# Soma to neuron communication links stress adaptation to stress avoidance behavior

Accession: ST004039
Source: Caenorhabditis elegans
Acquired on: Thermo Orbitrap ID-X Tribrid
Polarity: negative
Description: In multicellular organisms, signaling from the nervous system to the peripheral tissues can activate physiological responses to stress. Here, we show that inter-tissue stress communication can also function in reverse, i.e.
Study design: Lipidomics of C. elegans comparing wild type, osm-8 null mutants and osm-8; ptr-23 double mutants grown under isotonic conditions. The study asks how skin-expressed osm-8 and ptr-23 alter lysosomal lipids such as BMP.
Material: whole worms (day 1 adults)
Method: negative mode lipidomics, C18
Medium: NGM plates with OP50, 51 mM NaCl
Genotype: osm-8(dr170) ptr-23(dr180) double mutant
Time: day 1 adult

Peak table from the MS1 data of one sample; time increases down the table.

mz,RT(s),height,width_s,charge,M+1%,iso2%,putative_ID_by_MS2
703.5513,982,8.2e5,11,1,45,-,
886.6530,982,5.5e5,9,1,55,17,PC 39:2; C47H90NO8P [M+CH3COO]-
715.5511,982,5.3e5,11,-,-,-,
860.6373,983,1.4e6,9,1,56,15,PC 37:1; C45H88NO8P [M+CH3COO]-
832.6426,983,5.8e5,9,1,47,15,C44H88NO7P [M+CH3COO]-
716.5594,985,1.1e7,8,1,43,11,
798.5621,985,5.2e5,9,1,47,16,
820.5853,989,7.1e5,8,1,49,-,PE 42:5; C47H84NO8P [M-H]-
754.5747,991,1.8e6,8,1,50,-,
741.5879,991,1.4e6,6,1,32,-,
638.5725,992,1.2e6,9,1,39,-,
758.5694,992,1.1e6,9,-,-,-,PE 37:1; C42H82NO8P [M-H]-
833.6740,992,5.4e5,9,1,39,13,
671.6037,992,4.0e5,8,-,-,-,
728.5595,994,7.4e7,8,1,45,11,C41H80NO7P [M-H]-
668.5831,994,2.2e7,8,1,46,8,C40H78NO6-
608.5619,994,7.4e6,8,1,45,8,C38H74NO4-
671.5576,994,4.2e6,8,1,43,9,
1338.1285,994,1.3e6,6,1,104,36,
644.5387,994,9.9e5,8,1,41,29,
768.5440,994,9.8e5,8,1,65,-,
858.6663,994,3.7e5,6,1,45,-,
313.0783,994,3.6e5,6,-,-,-,
1458.1266,996,3.4e6,8,1,91,45,C82H159N2O14P2-
875.6843,996,1.7e6,8,1,51,-,
810.5620,996,1.2e6,12,1,52,18,
728.5170,996,5.6e5,8,1,43,-,
796.5849,996,5.2e5,8,1,47,-,PE 40:3; C45H84NO8P [M-H]-
722.5543,996,4.7e5,8,1,42,-,
766.5750,996,3.8e5,8,1,46,-,
768.5910,997,4.2e5,8,1,40,-,
409.4047,999,1.6e6,6,1,28,-,
709.5980,1000,1.1e6,6,1,52,-,C43H81O7-
700.6092,1002,1.6e7,6,1,46,11,C41H82NO7-
640.5881,1002,7.5e6,6,1,44,10,
703.5836,1002,3.2e6,6,1,40,11,
845.6744,1002,2.0e6,8,1,48,15,
800.5703,1002,1.3e6,6,1,55,15,
676.5647,1002,1.1e6,8,1,41,27,C39H79ClNO5-
782.6120,1002,5.9e5,6,1,47,-,
762.6244,1002,5.6e5,6,1,52,-,
623.5729,1003,1.7e6,8,1,43,9,C38H75N2O4-
756.5903,1003,1.2e6,6,1,50,-,
817.5591,1003,8.0e5,11,1,51,14,
715.5511,1003,7.1e5,8,1,58,-,
890.6925,1003,4.7e5,6,1,55,-,C49H96NO12-
784.5852,1003,4.4e5,9,1,47,-,C44H84NO8P [M-H]-
665.5359,1005,1.9e6,14,1,44,11,
758.5695,1006,3.7e6,8,1,48,14,
754.5748,1006,2.4e6,8,1,47,-,C43H81NO7P-
744.5907,1006,5.4e5,8,1,53,-,
858.6663,1008,3.4e6,6,1,55,16,C48H92NO11-
1462.1579,1008,1.4e6,8,1,101,49,C82H163N2O14P2-
812.5777,1008,9.3e5,12,1,52,17,
798.6438,1008,5.0e5,6,1,50,-,C46H88NO9-
704.5591,1008,4.2e5,9,1,42,-,
861.6409,1008,3.9e5,6,-,-,-,
730.5325,1008,3.7e5,6,1,42,-,
730.5752,1009,4.7e7,8,1,45,11,
668.5831,1009,5.5e5,8,1,59,-,C40H78NO6-
875.6844,1011,6.7e6,9,1,57,17,
529.4622,1011,1.2e6,8,1,39,10,
784.5855,1014,1.2e6,8,1,51,12,
551.5407,1014,3.7e5,6,-,-,-,
715.5515,1015,4.2e5,6,-,-,-,
890.6927,1017,3.3e6,6,1,55,18,C49H96NO12-
599.5256,1017,2.0e6,8,1,38,-,
830.6711,1017,8.2e5,6,1,45,15,C47H92NO10-
691.5514,1017,7.0e5,12,1,45,11,
682.5986,1020,1.4e6,6,1,45,-,C41H80NO6-
716.5592,1020,1.3e6,8,1,41,10,
907.7111,1020,6.1e5,9,1,63,19,
622.5776,1020,4.0e5,6,-,-,-,C39H76NO4-
685.5731,1020,3.6e5,6,1,45,-,
756.5905,1021,3.0e6,8,1,46,13,
680.5548,1021,6.8e5,12,-,-,-,
773.6169,1023,5.4e5,8,1,41,-,C43H87N2O7P [M-H]-
640.5883,1024,3.8e5,8,1,46,-,
679.5514,1026,1.4e6,12,-,-,-,
714.6249,1026,4.2e5,6,1,42,-,C40H81NO5 [M+CH3COO]-
423.4204,1027,2.5e6,6,1,31,5,
703.5513,1027,1.2e6,6,1,51,-,
653.5360,1027,6.1e5,12,1,41,12,
859.6900,1027,4.3e5,8,1,51,-,C48H96N2O8P-
772.5853,1029,3.7e6,6,1,46,12,
769.3507,1029,1.2e6,6,-,-,-,
766.3760,1029,1.0e6,8,-,-,-,
742.5750,1031,6.2e6,8,1,48,12,
872.6821,1031,2.6e6,6,1,60,-,C49H94NO11-
718.5750,1031,1.1e6,8,1,46,-,C40H81NO7P-
655.5629,1031,5.1e5,8,1,54,-,
824.5782,1031,4.1e5,8,1,60,-,
812.6601,1031,3.7e5,6,1,66,-,C47H90NO9-
652.5884,1032,5.3e6,6,1,41,11,
1366.1602,1032,7.5e5,5,1,95,43,
682.5988,1034,8.5e7,6,1,43,10,C41H80NO6-
622.5775,1034,2.5e7,6,1,41,9,
723.6137,1034,2.2e7,8,1,50,13,C44H83O7-
685.5729,1034,1.2e7,6,1,41,11,
782.5597,1034,3.3e6,8,1,60,19,
1347.1986,1034,2.6e6,6,1,108,51,
658.5544,1034,2.6e6,9,1,43,23,
1306.1834,1034,2.2e6,6,1,80,47,
764.6014,1034,1.7e6,8,1,44,15,
744.6140,1034,1.4e6,9,1,51,16,
889.7002,1034,1.1e6,9,1,55,-,C49H98N2O9P-
736.5700,1034,1.1e6,8,1,41,-,
668.5829,1034,7.3e5,6,1,51,-,C40H78NO6-
1246.1622,1034,6.9e5,6,1,90,-,
768.6347,1034,5.0e5,9,1,61,-,
709.6343,1034,4.4e5,6,1,30,-,
796.6295,1034,3.9e5,12,1,54,-,
727.5722,1035,3.2e6,9,1,43,12,
805.6165,1035,7.1e5,8,1,66,-,
786.6087,1035,5.7e5,8,1,40,-,
772.5369,1035,4.5e5,8,1,57,-,
717.5670,1035,3.9e5,11,-,-,-,
904.7083,1038,4.0e5,6,-,-,-,C50H98NO12-
714.6248,1040,4.1e6,6,1,48,10,C40H81NO5 [M+CH3COO]-
859.6899,1040,1.8e6,9,1,53,14,C48H96N2O8P-
654.6038,1040,1.8e6,6,1,47,12,
717.5992,1040,9.4e5,6,1,37,9,
741.6612,1040,5.4e5,6,1,51,-,
755.6399,1041,9.0e6,6,1,49,14,
423.4204,1041,1.9e6,8,1,31,-,
753.6241,1041,5.7e5,6,1,52,-,
758.6147,1041,5.6e5,8,1,46,-,
872.6821,1043,1.3e7,8,1,57,17,C49H94NO11-
812.6602,1043,1.8e6,8,1,52,17,C47H90NO9-
772.5852,1043,1.3e6,8,1,49,-,PE 38:1; C43H84NO8P [M-H]-
527.4467,1043,1.2e6,8,1,37,-,
875.6568,1043,1.1e6,8,1,65,-,
954.6849,1043,8.8e5,8,1,58,-,
848.6376,1043,5.0e5,8,1,62,33,
744.5912,1044,3.8e6,9,1,49,13,
742.5751,1044,2.8e6,8,1,49,-,
889.7002,1046,2.4e6,8,1,55,16,C49H98N2O9P-
798.6009,1049,1.4e6,6,1,49,14,
904.7084,1050,9.8e5,8,1,55,16,C50H98NO12-
727.5726,1053,3.1e6,6,1,46,10,
921.7267,1053,6.0e5,8,1,54,19,
696.6143,1055,3.7e6,6,1,46,10,C42H82NO6-
679.5514,1055,1.2e6,11,1,43,10,
636.5931,1055,1.1e6,6,-,-,-,
699.5889,1055,9.9e5,6,1,47,10,
666.6041,1055,3.9e5,6,1,52,-,
744.5908,1056,3.8e6,8,1,48,13,
826.5935,1056,4.4e5,8,1,45,-,
654.6040,1059,1.4e6,6,1,42,-,C38H77NO3 [M+CH3COO]-
841.6398,1059,3.7e5,6,-,-,-,
728.6406,1061,2.0e6,6,1,51,14,C41H83NO5 [M+CH3COO]-
731.6150,1061,6.5e5,6,1,52,-,
786.6011,1062,1.7e6,6,1,46,12,
886.6979,1062,1.7e6,6,1,56,16,C50H96NO11-
756.5904,1062,1.4e6,8,1,52,12,
684.6144,1062,7.5e5,6,1,51,-,
737.6294,1064,4.2e5,6,1,49,-,
669.5784,1066,4.7e6,8,1,43,13,
642.5595,1066,9.8e5,8,1,41,28,
728.6198,1066,8.7e5,8,1,50,-,
720.5753,1066,4.8e5,6,1,40,-,C41H77F3NO5-
666.6041,1067,3.2e7,6,1,45,-,
696.6142,1067,2.5e7,6,1,48,10,C42H82NO6-
636.5932,1067,6.5e6,6,1,48,11,
699.5887,1067,3.8e6,8,1,47,9,
437.4361,1067,2.9e6,6,1,31,4,
766.5650,1067,1.5e6,8,1,63,18,
796.5755,1067,1.4e6,8,1,54,15,
778.6171,1067,1.1e6,6,1,48,-,
672.5700,1067,1.1e6,8,1,53,31,
606.5820,1067,9.0e5,8,1,43,-,C39H76NO3-
758.6295,1067,8.2e5,8,1,61,16,
748.6067,1067,4.2e5,6,1,45,-,
750.5857,1067,4.0e5,8,1,49,-,
652.5883,1067,3.9e5,6,1,44,-,
1274.1934,1067,3.8e5,6,1,86,-,
810.6437,1072,7.7e5,8,1,59,10,
728.6407,1073,1.5e7,8,1,47,12,C41H83NO5 [M+CH3COO]-
668.6199,1073,5.6e6,6,1,47,11,
731.6150,1073,3.3e6,8,1,46,11,
693.5670,1073,1.4e6,12,1,48,13,
828.6017,1073,1.3e6,8,1,59,19,
704.5961,1073,1.1e6,8,1,45,25,C41H83ClNO5-
790.6559,1073,6.5e5,8,1,57,-,
873.7056,1073,4.7e5,8,1,48,16,
782.6120,1073,3.9e5,6,1,57,-,
826.6761,1073,3.7e5,6,1,63,-,C48H93NO9 [M-H]-
886.6978,1075,2.6e6,8,1,55,17,C50H96NO11-
786.6011,1075,1.7e6,8,1,48,13,PE 39:1; C44H86NO8P [M-H]-
758.6063,1075,7.8e5,9,1,46,12,C43H85NO7P-
903.7160,1078,1.5e6,8,1,54,17,
651.6043,1079,6.8e5,6,-,-,-,C40H79N2O4-
918.7242,1081,9.1e5,6,1,62,21,C51H100NO12-
710.6302,1087,1.9e7,6,1,46,12,
650.6089,1087,4.4e6,6,1,48,11,
713.6045,1087,3.3e6,6,1,46,-,
680.6194,1087,1.3e6,6,1,41,-,C40H79NO3 [M+CH3COO]-
686.5855,1087,1.2e6,8,1,42,29,
810.5912,1087,1.1e6,6,1,55,-,
792.6328,1087,7.9e5,6,-,-,-,
627.5566,1088,3.1e6,6,1,41,8,
668.6195,1090,9.0e6,8,1,46,10,C41H82NO5-
681.5670,1090,7.8e5,9,1,43,10,
751.6448,1091,8.3e6,6,1,54,14,C46H87O7-
742.6562,1091,2.0e6,6,-,-,-,C44H88NO7-
800.6165,1091,1.4e6,8,1,54,15,PE 40:1; C45H88NO8P [M-H]-
900.7133,1091,8.7e5,6,1,53,-,C51H98NO11-
671.5941,1091,7.2e5,6,1,46,-,
833.6479,1091,5.3e5,6,1,52,-,
745.6308,1091,4.1e5,6,-,-,-,
655.5514,1093,3.7e5,8,1,42,-,
794.4072,1094,2.3e6,6,1,38,-,
797.3818,1094,9.6e5,6,1,35,-,
698.6296,1094,3.9e5,8,-,-,-,
755.6034,1096,2.4e6,11,1,36,11,
710.6300,1098,7.9e7,6,1,47,11,
650.6088,1098,1.9e7,6,1,45,11,C41H80NO4-
713.6043,1098,8.7e6,6,1,43,10,
680.6193,1098,8.1e6,6,1,48,-,
810.5910,1098,2.5e6,8,1,60,18,
792.6325,1098,2.1e6,6,1,54,14,
686.5854,1098,2.0e6,8,1,47,30,
772.6452,1098,1.6e6,8,1,56,16,
1362.2461,1098,1.4e6,6,1,97,50,
764.6011,1098,9.5e5,6,1,47,10,
696.6146,1098,6.1e5,6,1,41,-,C42H82NO6-
683.5937,1098,5.5e5,8,1,41,-,
796.6667,1098,5.3e5,6,1,51,-,
800.5686,1098,4.3e5,5,1,57,-,
783.6711,1099,1.7e6,6,1,51,15,
742.6562,1102,4.1e6,6,1,52,13,C44H88NO7-
900.7134,1102,1.5e6,6,1,60,21,C51H98NO11-
745.6307,1102,1.1e6,6,1,45,10,
683.6384,1102,7.9e5,6,1,23,-,
718.6115,1102,3.7e5,6,1,47,-,C42H85ClNO5-
451.4517,1102,3.7e5,6,-,-,-,
755.6035,1113,3.3e6,6,1,46,11,
451.4518,1113,1.7e6,6,1,35,-,
724.6457,1114,1.8e7,6,1,49,11,C44H86NO6-
694.6351,1114,4.6e6,6,1,50,-,C43H84NO5-
664.6244,1114,4.0e6,6,1,49,11,C42H82NO4-
727.6201,1114,1.9e6,6,1,50,-,
795.6286,1114,1.0e6,6,1,66,-,
700.6012,1114,6.8e5,6,1,41,-,
824.6068,1114,6.1e5,6,1,60,-,
806.6483,1114,5.2e5,6,-,-,-,
786.6609,1114,4.4e5,6,-,-,-,
707.5828,1114,4.0e5,9,1,49,-,
756.6715,1117,1.6e6,8,1,47,13,C45H90NO7-
797.6513,1117,4.6e5,6,1,53,-,
914.7291,1117,4.5e5,6,1,69,-,C50H97NO9 [M+CH3COO]-
682.6351,1119,1.9e6,6,1,45,10,
759.6460,1119,4.3e5,6,-,-,-,
712.6457,1122,9.5e5,8,1,47,-,
700.6010,1124,1.1e6,8,1,43,24,
724.6455,1125,1.7e7,6,1,46,11,C44H86NO6-
694.6350,1125,1.5e7,6,1,47,-,
664.6242,1125,3.8e6,6,1,46,14,C42H82NO4-
727.6199,1125,3.0e6,8,1,46,11,
697.6095,1125,1.8e6,6,1,45,10,
824.6068,1125,9.6e5,6,1,56,17,
806.6482,1125,7.9e5,6,1,46,12,
786.6607,1125,5.7e5,6,1,44,15,
727.6637,1125,5.6e5,5,1,26,-,
794.5963,1125,5.1e5,6,1,76,-,
670.5907,1125,3.7e5,8,1,56,31,
756.6714,1128,4.1e6,6,1,48,13,C43H87NO5 [M+CH3COO]-
696.6508,1128,1.2e6,5,1,56,-,
759.6459,1128,8.2e5,6,1,52,-,
732.6272,1128,3.9e5,6,1,61,-,C43H87NO5 [M+Cl]-
665.5722,1133,6.7e5,8,1,49,-,
465.4673,1133,6.6e5,6,1,36,-,
738.6613,1139,6.7e6,8,1,49,12,C45H88NO6-
678.6396,1139,1.4e6,8,1,48,-,C43H84NO4-
741.6358,1139,1.3e6,6,1,51,16,
714.6168,1139,5.6e5,6,1,45,-,
708.6506,1140,1.5e6,6,1,49,-,C42H83NO3 [M+CH3COO]-
665.5722,1142,3.9e5,8,-,-,-,
770.6870,1143,1.5e6,6,1,52,14,C44H89NO5 [M+CH3COO]-
696.6507,1145,4.7e6,6,1,46,12,C43H86NO5-
655.5880,1145,1.3e6,6,1,47,10,
822.4386,1146,4.1e6,6,1,44,9,
825.4132,1146,1.5e6,6,1,38,-,
726.6614,1146,3.6e5,6,1,56,-,C42H85NO4 [M+CH3COO]-
811.7026,1146,3.5e5,6,1,56,-,
738.6613,1148,1.1e7,8,1,50,12,C45H88NO6-
678.6397,1148,2.2e6,8,1,51,13,C43H84NO4-
683.5827,1148,2.0e6,6,1,46,10,
714.6167,1148,7.0e5,8,1,53,26,
708.6507,1149,2.7e6,6,1,47,-,C42H83NO3 [M+CH3COO]-
741.6357,1149,1.6e6,6,1,47,-,
820.6639,1149,4.2e5,9,1,51,-,
838.6222,1149,4.0e5,6,1,58,-,
770.6871,1151,1.5e6,6,1,47,-,C44H89NO5 [M+CH3COO]-
752.6768,1162,6.6e6,8,1,50,11,C44H87NO4 [M+CH3COO]-
692.6553,1162,1.4e6,8,1,43,11,C44H86NO4-
755.6513,1162,1.0e6,6,-,-,-,
728.6324,1162,4.5e5,5,-,-,-,
722.6663,1163,1.3e6,6,1,49,-,
784.7027,1165,5.1e5,6,-,-,-,
710.6664,1168,2.0e6,6,1,49,10,C44H88NO5-
479.4830,1169,6.9e5,6,1,32,-,
1030.7834,1169,4.0e5,6,1,63,24,
740.6770,1169,3.8e5,8,1,61,-,C43H87NO4 [M+CH3COO]-
722.6663,1172,2.8e6,6,1,51,-,C45H88NO5-
784.7028,1172,1.9e6,6,1,55,17,
966.7882,1177,5.6e5,6,1,67,-,
736.6820,1183,1.7e6,6,1,53,-,C44H87NO3 [M+CH3COO]-
465.3070,1186,3.9e5,158,-,-,-,
850.4698,1188,4.7e6,6,1,43,9,
724.6821,1188,1.3e6,6,1,51,14,C45H90NO5-
853.4446,1188,1.1e6,6,1,45,-,
1008.7986,1188,4.5e5,6,1,72,34,
912.4854,1188,4.1e5,6,1,51,-,
738.6976,1197,7.9e5,6,1,51,-,C46H92NO5-
283.2642,1216,7.1e6,133,1,19,-,
878.5007,1216,4.7e6,6,1,45,10,
881.4753,1216,4.6e5,6,-,-,-,
994.8193,1225,8.6e5,5,1,70,-,
996.8342,1229,5.3e5,6,1,68,22,
906.5322,1235,3.2e6,5,1,49,12,
934.5633,1251,1.5e6,4,1,51,14,
965.8010,1261,4.9e5,8,1,61,20,
962.5943,1264,5.1e5,4,1,59,14,
993.8323,1272,4.8e5,8,1,73,27,
288.9942,1280,5.0e5,279,-,-,-,
288.0305,1282,1.1e6,139,1,10,-,
287.9942,1284,5.7e6,361,-,-,-,
390.3127,1311,4.8e5,287,1,14,-,
389.3090,1313,2.3e6,288,-,-,-,C22H45O3S-
305.0231,1582,4.0e6,6,1,9,2,
387.0260,1582,3.1e6,6,1,11,2,
469.0290,1582,1.9e6,6,1,15,3,
551.0322,1582,1.3e6,6,1,17,4,
633.0352,1582,7.7e5,6,1,14,-,
715.0381,1582,5.1e5,6,1,25,-,
